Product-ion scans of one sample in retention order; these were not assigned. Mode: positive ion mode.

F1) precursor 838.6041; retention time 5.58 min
m/z,intensity
184.0733,12
780.5538,100
820.6121,4
838.6046,38

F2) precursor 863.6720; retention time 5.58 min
m/z,intensity
184.0721,21
689.5532,72
780.5458,4
804.5504,6
805.5565,100
863.6614,83

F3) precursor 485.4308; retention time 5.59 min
m/z,intensity
59.0631,100
365.2811,9
468.3845,10
468.4043,5

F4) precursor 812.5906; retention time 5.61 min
m/z,intensity
184.0727,13
754.5364,100
812.5902,39

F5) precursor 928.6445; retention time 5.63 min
m/z,intensity
145.1082,16
184.0727,7
754.5333,60
868.5388,2
928.6345,100

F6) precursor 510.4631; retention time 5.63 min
m/z,intensity
59.0618,17
104.1081,2
184.0740,10
263.2552,9
264.2627,2
469.3260,3
493.4191,9
510.4650,100

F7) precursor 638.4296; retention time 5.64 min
m/z,intensity
88.1126,9
335.1811,4
453.1236,5
509.1848,17
565.2373,7
565.2615,5
621.3069,100
638.4316,48

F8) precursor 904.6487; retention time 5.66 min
m/z,intensity
184.0712,6
627.5370,25
730.5369,70
904.6442,100

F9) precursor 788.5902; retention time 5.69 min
m/z,intensity
184.0735,14
730.5362,100
788.5940,35

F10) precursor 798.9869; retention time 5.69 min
m/z,intensity
149.0211,29
150.0277,7
167.0353,12
184.0734,100
391.2771,93
391.2997,11
391.3158,11
392.2795,39
613.5516,19
740.4742,15
740.5261,38
752.5056,15
780.5849,53
781.5629,32

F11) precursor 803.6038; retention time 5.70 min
m/z,intensity
219.1742,100
220.1778,80
221.1803,21
413.2681,3
620.4718,11
730.4680,4
744.4570,12
786.5300,34

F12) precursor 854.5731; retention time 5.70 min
m/z,intensity
71.0620,1
184.0731,13
577.5168,10
836.6107,2
837.5502,2
854.5694,100

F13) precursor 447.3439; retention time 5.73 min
m/z,intensity
71.0868,9
85.0995,7
141.1628,14
149.0232,100
153.0977,4
165.0919,18
166.0943,9
167.0361,18
289.1927,8
301.1426,4
307.1927,16
387.3524,11
405.3743,32
419.3845,4
429.3617,17
429.3873,12
430.3246,4
430.3729,18

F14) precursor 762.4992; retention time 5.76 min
m/z,intensity
184.0728,47
185.0754,3
573.4865,12
577.5207,4
579.4854,4
621.4882,87
703.4897,7
703.5713,7
704.5778,100

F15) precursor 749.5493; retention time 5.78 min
m/z,intensity
184.0738,5
476.3267,2
496.3236,1
502.3323,2
503.3239,1
503.3339,1
542.5102,2
566.4826,5
566.5055,4
573.4869,2
622.4161,2
666.4715,3
690.4838,12
691.5454,1
691.5903,3
732.5018,1
747.1743,1
749.5441,100

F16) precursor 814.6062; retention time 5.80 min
m/z,intensity
184.0731,13
756.5535,100
814.6023,25

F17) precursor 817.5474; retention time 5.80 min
m/z,intensity
179.1064,4
184.0729,10
185.0721,2
219.1737,29
703.5503,2
730.5574,6
744.4733,7
758.4627,5
758.5336,5
758.5704,8
759.5694,62
800.5206,5
817.5420,100

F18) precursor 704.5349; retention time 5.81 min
m/z,intensity
124.9998,7
184.0729,100
185.0755,47
686.5681,16
702.3315,7

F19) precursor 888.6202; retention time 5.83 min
m/z,intensity
184.0731,8
628.5374,11
830.5705,100
888.6230,27

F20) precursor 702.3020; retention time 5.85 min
m/z,intensity
184.0720,100
185.0732,9
185.0850,7
445.1204,6
547.4778,3
684.5486,4
685.5904,7

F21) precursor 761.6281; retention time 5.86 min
m/z,intensity
184.0732,23
703.5747,100
761.6276,18

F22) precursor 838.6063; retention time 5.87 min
m/z,intensity
184.0731,11
780.5528,100
838.6044,21

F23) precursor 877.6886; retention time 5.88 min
m/z,intensity
184.0730,20
703.5730,100
877.6861,86

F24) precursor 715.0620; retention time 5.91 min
m/z,intensity
184.0734,100
185.0780,4
502.5010,5
542.4897,14
543.4948,14
573.4960,8
574.4946,53
666.4802,31
667.4838,31
703.5724,58
704.5757,69
705.5589,5
705.5870,9
713.2867,3
715.0625,37

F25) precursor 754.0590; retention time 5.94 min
m/z,intensity
184.0723,82
185.0840,6
502.3245,10
542.4919,6
542.5063,4
621.4870,13
666.4794,26
667.4857,7
703.5717,81
704.5755,13
704.6082,7
725.5581,100
726.5541,22
737.5617,12
745.4693,18
746.4813,4
752.1568,5
754.0551,30

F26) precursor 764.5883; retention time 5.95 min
m/z,intensity
184.0727,22
337.2759,6
623.5010,79
706.5381,100
725.5590,13

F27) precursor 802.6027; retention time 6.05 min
m/z,intensity
184.0741,19
219.1751,10
220.1787,4
597.4810,4
619.4708,53
743.4631,56
744.5534,100

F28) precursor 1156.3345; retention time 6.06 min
m/z,intensity
693.5184,5
725.5547,19
725.5856,6
726.5466,9
727.5569,9
751.5727,29
752.5741,17
752.5994,5
754.5266,5
778.5341,19
779.5227,6
779.5576,9
802.5555,8
804.5453,31
804.5884,5
805.5646,11
829.5768,5
1156.3252,100

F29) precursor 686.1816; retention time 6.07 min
m/z,intensity
149.0234,14
167.0344,4
205.0860,5
207.0314,7
223.0629,12
261.1447,3
267.0004,11
279.1594,17
281.0513,29
297.0836,12
341.0193,7
355.0712,80
371.1018,60
373.0812,3
391.2866,47
429.0914,18
651.5142,4
686.1839,100

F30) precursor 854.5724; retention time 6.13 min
m/z,intensity
281.0517,5
343.0180,8
355.0696,13
356.0674,8
357.0692,19
358.0719,8
359.0659,7
371.0993,8
372.1051,6
373.0968,12
374.0951,10
431.0875,8
447.1233,9
449.1127,5
671.4969,9
795.4911,7
819.2130,17
854.5691,100

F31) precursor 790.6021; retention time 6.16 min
m/z,intensity
184.0730,30
649.5173,5
732.5538,100

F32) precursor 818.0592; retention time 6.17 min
m/z,intensity
184.0730,37
550.3315,3
645.4857,25
646.4841,17
759.5654,11
760.5717,4
769.4768,19
770.4594,7
770.4822,19
805.5789,4
806.5735,100
807.5748,95
808.5645,11
808.5922,3
818.0704,8

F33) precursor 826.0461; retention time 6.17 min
m/z,intensity
184.0727,20
367.1847,1
419.2929,1
478.3283,12
479.3250,4
550.3331,7
550.3521,1
551.3339,10
623.5121,4
624.4833,4
697.4075,1
697.9331,9
698.4291,1
768.5441,2
785.4354,5
806.5757,1
808.5932,2
826.0448,100

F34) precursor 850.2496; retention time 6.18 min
m/z,intensity
221.0848,2
223.0649,3
266.9993,4
281.0525,10
297.0852,4
341.0197,10
355.0710,39
371.1018,30
415.0352,2
429.0872,16
445.1194,16
463.1318,1
503.1093,5
519.1398,3
577.1241,3
806.5876,1
815.2211,14
850.2537,100

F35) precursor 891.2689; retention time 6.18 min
m/z,intensity
184.0733,23
717.5854,57
806.5586,24
807.5565,5
808.5532,8
808.5869,19
832.5867,9
833.5935,100
891.2812,42

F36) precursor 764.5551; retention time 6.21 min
m/z,intensity
184.0733,17
579.5349,40
623.5031,100

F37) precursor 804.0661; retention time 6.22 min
m/z,intensity
146.9809,4
184.0727,7
599.5020,8
621.4844,94
745.4755,100
758.5662,3
782.5721,7
783.5743,6
784.5738,4

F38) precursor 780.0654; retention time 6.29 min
m/z,intensity
146.9825,8
184.0735,24
575.5048,15
597.4804,79
721.4774,100
758.5668,17
759.5751,33
760.5787,12

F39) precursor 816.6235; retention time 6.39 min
m/z,intensity
184.0726,15
758.5695,100

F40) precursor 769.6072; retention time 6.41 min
m/z,intensity
184.0743,21
579.5397,11
580.5397,100
628.5244,7
752.5554,10
758.5713,17
759.5770,4

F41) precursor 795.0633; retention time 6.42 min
m/z,intensity
184.0719,60
579.5390,17
606.5486,26
623.5002,17
654.5645,16
747.4957,18
758.5763,22
759.5526,20
780.5482,21
781.5748,14
782.5502,16
783.5580,12
783.5842,15
784.5830,100
785.5944,33
786.5966,14
787.5851,13
795.0729,36

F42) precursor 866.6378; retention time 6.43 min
m/z,intensity
184.0733,11
808.5841,100
866.6306,26

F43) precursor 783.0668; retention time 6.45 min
m/z,intensity
184.0730,100
185.0756,14
758.5692,4
759.5740,4
780.5477,4
781.0764,3
781.5510,4

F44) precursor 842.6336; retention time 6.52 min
m/z,intensity
184.0738,12
784.5849,100
842.6368,19

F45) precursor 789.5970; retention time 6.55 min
m/z,intensity
184.0728,30
185.0763,4
186.0776,6
606.4894,12
729.4808,5
730.4845,55
731.5991,100
772.5891,7
784.5892,6

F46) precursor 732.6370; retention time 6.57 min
m/z,intensity
125.0001,5
184.0729,100
185.0761,30
714.5971,9
730.2753,4

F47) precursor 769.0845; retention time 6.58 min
m/z,intensity
184.0734,100
185.0762,26
186.0775,13
580.5341,3
627.5251,4
628.5305,9
731.6057,4
753.5903,8
767.1425,4

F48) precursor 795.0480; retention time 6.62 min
m/z,intensity
146.9846,3
184.0727,100
185.0761,22
186.0780,11
589.5125,4
590.5291,10
611.4926,10
612.5071,21
734.5745,3
735.4962,11
736.4944,31
736.5723,14
737.5726,6
784.5814,22
795.0430,8

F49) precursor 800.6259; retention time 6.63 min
m/z,intensity
184.0732,18
742.5734,100

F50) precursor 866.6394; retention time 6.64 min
m/z,intensity
184.0733,11
808.5856,100
848.6574,4

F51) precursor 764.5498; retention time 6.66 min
m/z,intensity
184.0732,23
185.0771,10
186.0776,11
579.5345,100
581.4874,5
623.5060,6
705.4777,50

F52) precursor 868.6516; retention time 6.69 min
m/z,intensity
184.0730,10
768.5913,4
810.6002,100
868.6535,23

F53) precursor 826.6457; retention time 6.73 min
m/z,intensity
184.0724,19
768.5895,100
826.6349,59

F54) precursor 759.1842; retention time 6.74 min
m/z,intensity
184.0733,100
185.0760,21
186.0775,3

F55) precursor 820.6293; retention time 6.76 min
m/z,intensity
184.0737,16
185.0765,1
761.5900,3
762.5904,23
820.6199,100

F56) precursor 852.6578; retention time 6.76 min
m/z,intensity
184.0731,10
794.6029,100
852.6544,20

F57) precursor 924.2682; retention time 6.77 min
m/z,intensity
221.0849,1
223.0620,2
266.9999,4
281.0518,7
297.0807,2
341.0206,11
355.0700,29
371.1009,26
429.0877,23
445.1204,13
503.1043,4
519.1426,5
593.1431,1
651.1271,1
651.1562,1
837.5972,2
889.2324,13
924.2708,100

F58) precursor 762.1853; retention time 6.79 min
m/z,intensity
124.9998,4
184.0731,100
185.0761,43
186.0777,18
760.1562,7

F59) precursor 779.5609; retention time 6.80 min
m/z,intensity
184.0713,31
389.2972,10
445.2630,11
478.3259,63
479.3272,13
504.3421,100
505.3472,22
577.5115,17
596.5446,50
610.5317,16
638.5443,36
651.4368,34
651.9413,15
720.5037,32
720.5330,83
744.6243,18
760.5834,22
761.5969,13

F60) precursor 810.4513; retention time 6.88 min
m/z,intensity
86.0986,4
125.0009,9
184.0737,100
184.8567,4
184.9623,6
185.1686,4
524.3713,8
526.3284,3
808.0184,21

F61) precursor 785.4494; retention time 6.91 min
m/z,intensity
184.0731,100
185.0759,12

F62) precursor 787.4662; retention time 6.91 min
m/z,intensity
86.0979,4
125.0003,10
184.0727,100
184.8564,4
184.9638,4
185.0749,39
524.3707,4
525.3741,6
785.0942,24

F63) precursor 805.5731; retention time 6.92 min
m/z,intensity
184.0738,7
185.0784,1
443.2568,1
502.3271,12
503.3125,1
504.2990,1
504.3513,1
506.3585,10
507.3611,1
603.5361,5
663.4356,4
663.9401,1
664.2742,1
665.4564,2
746.5054,1
765.5049,1
786.6054,1
805.5693,100

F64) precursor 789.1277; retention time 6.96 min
m/z,intensity
124.9999,3
184.0735,100
185.0764,37
186.0779,23
787.0950,4

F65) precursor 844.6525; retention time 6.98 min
m/z,intensity
184.0737,12
786.5994,100
844.6506,20

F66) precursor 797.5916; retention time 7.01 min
m/z,intensity
184.0736,100
185.0764,7
625.5146,4
656.5590,3
749.5099,5
786.5998,41
787.6041,12
795.0884,3

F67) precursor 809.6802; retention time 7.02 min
m/z,intensity
146.9814,3
184.0735,100
604.5351,7
625.5123,5
626.5192,30
749.5074,4
750.5116,41
786.5982,6
791.6396,4

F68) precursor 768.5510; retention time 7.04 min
m/z,intensity
184.0736,5
341.3055,11
627.5349,100
768.5609,84

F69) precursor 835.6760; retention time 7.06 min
m/z,intensity
184.0733,100
185.0763,8
630.5557,6
651.5295,5
652.5311,35
775.5200,5
776.5223,45
832.9385,5

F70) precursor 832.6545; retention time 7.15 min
m/z,intensity
184.0737,28
627.5304,6
649.5172,86
773.5102,100
774.6046,94
812.6088,5

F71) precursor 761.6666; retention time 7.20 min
m/z,intensity
184.0734,100
185.0762,27
186.0777,10
743.6304,5

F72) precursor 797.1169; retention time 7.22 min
m/z,intensity
184.0735,100
185.0756,15
738.5204,3
781.6191,5

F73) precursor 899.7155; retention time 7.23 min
m/z,intensity
184.0739,14
812.6144,100
841.6333,7

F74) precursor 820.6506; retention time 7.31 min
m/z,intensity
184.0730,37
762.5970,100

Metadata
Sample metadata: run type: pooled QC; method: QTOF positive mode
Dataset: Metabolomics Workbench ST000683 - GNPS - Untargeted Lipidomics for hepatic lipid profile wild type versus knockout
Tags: Metabolomics Workbench, ST000683, MS analysis
